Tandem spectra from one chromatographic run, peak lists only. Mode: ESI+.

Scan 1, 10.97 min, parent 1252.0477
(122.9322,56)
(275.0361,100)
(345.8526,90)
(363.8735,61)
(466.0516,96)
(662.8729,74)
(808.4595,97)
(842.6560,61)
(894.2559,67)
(902.4446,62)
(949.8909,73)
(965.3884,60)
(1021.7583,74)
(1120.0258,96)

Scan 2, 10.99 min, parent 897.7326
(46.9019,4)
(133.9494,5)
(320.2948,3)
(345.4008,3)
(412.0282,4)
(426.2811,3)
(432.7819,5)
(483.7405,3)
(513.7592,3)
(532.6387,4)
(565.7729,3)
(723.0092,3)
(798.8369,3)
(897.7310,100)

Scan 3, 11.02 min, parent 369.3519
(69.0665,27)
(79.0551,21)
(83.0820,41)
(95.0840,100)
(97.1052,32)
(107.0880,20)
(119.0859,34)
(133.0954,23)
(135.1109,63)
(147.1234,18)
(149.1286,17)
(174.1304,19)
(201.1604,25)
(215.1834,18)

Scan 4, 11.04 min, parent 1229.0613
(97.1001,42)
(292.2988,70)
(539.6210,22)
(585.7128,28)
(747.8854,21)
(802.4269,32)
(863.7881,34)
(882.7863,31)
(1030.9370,76)
(1031.0162,41)
(1031.9884,25)
(1049.0061,100)
(1050.0048,37)
(1068.0253,26)

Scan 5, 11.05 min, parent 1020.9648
(264.2674,21)
(265.2671,5)
(282.2831,5)
(292.2838,7)
(313.1677,6)
(479.2036,7)
(552.7770,4)
(711.6625,6)
(832.9500,4)
(990.9344,30)
(1002.9154,13)
(1002.9890,12)
(1003.9446,4)
(1020.9519,100)

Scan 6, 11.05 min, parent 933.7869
(87.8710,4)
(495.8454,4)
(501.1037,5)
(501.9294,5)
(592.2165,4)
(631.5674,13)
(633.5566,5)
(653.5574,3)
(760.9023,4)
(830.3936,4)
(863.4412,4)
(903.3723,3)
(915.8558,4)
(933.7773,100)

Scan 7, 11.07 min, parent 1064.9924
(264.2740,4)
(280.3057,4)
(292.3029,22)
(310.3110,5)
(891.5958,2)
(1016.9635,3)
(1028.9608,12)
(1030.0055,3)
(1046.9791,100)
(1047.2737,3)
(1047.9836,21)
(1048.0846,5)
(1049.0580,2)
(1064.9939,5)

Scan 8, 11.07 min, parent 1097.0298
(59.0603,100)
(158.9693,8)
(168.9623,13)
(243.2065,5)
(528.8289,5)
(583.3734,6)
(708.3482,7)
(1020.9663,21)
(1021.9828,8)
(1022.5563,5)
(1077.9651,5)
(1078.9828,12)
(1079.9948,8)
(1097.0286,17)

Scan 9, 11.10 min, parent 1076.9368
(228.1812,2)
(276.8333,4)
(296.0381,3)
(313.0632,3)
(344.7574,2)
(364.3350,2)
(605.7977,2)
(645.0420,2)
(660.5974,3)
(764.5302,11)
(802.3229,2)
(906.1377,2)
(1059.9963,3)
(1076.9312,100)

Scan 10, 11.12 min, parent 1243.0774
(262.2422,15)
(278.2853,16)
(292.3021,91)
(431.7919,28)
(555.4894,17)
(620.9343,16)
(865.1315,18)
(1044.9991,65)
(1045.1045,18)
(1063.0118,100)
(1064.0165,50)
(1081.0045,18)
(1102.0265,22)
(1196.7714,23)

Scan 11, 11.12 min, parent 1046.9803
(96.0784,7)
(253.9636,12)
(264.2657,5)
(264.3095,5)
(292.2959,23)
(378.4495,7)
(387.8603,4)
(559.9991,5)
(672.1321,5)
(679.8609,4)
(979.6216,12)
(1016.9559,5)
(1028.9525,6)
(1046.9707,100)

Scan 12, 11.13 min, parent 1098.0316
(59.0629,48)
(122.0423,10)
(297.2885,33)
(352.0173,15)
(371.2901,100)
(371.3966,19)
(416.0185,14)
(816.7318,8)
(856.6965,8)
(1021.9630,24)
(1031.6227,13)
(1053.2505,7)
(1079.9725,9)
(1098.0220,12)

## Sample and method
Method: Q-TOF LC-MS/MS positive mode
Run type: pooled QC
Dataset: Metabolomics Workbench ST000330 - GNPS - Effects of Zinc on GI tract metabolites (Part 1: Esophagus)
Keywords: Metabolomics Workbench, ST000330, Metabolomics
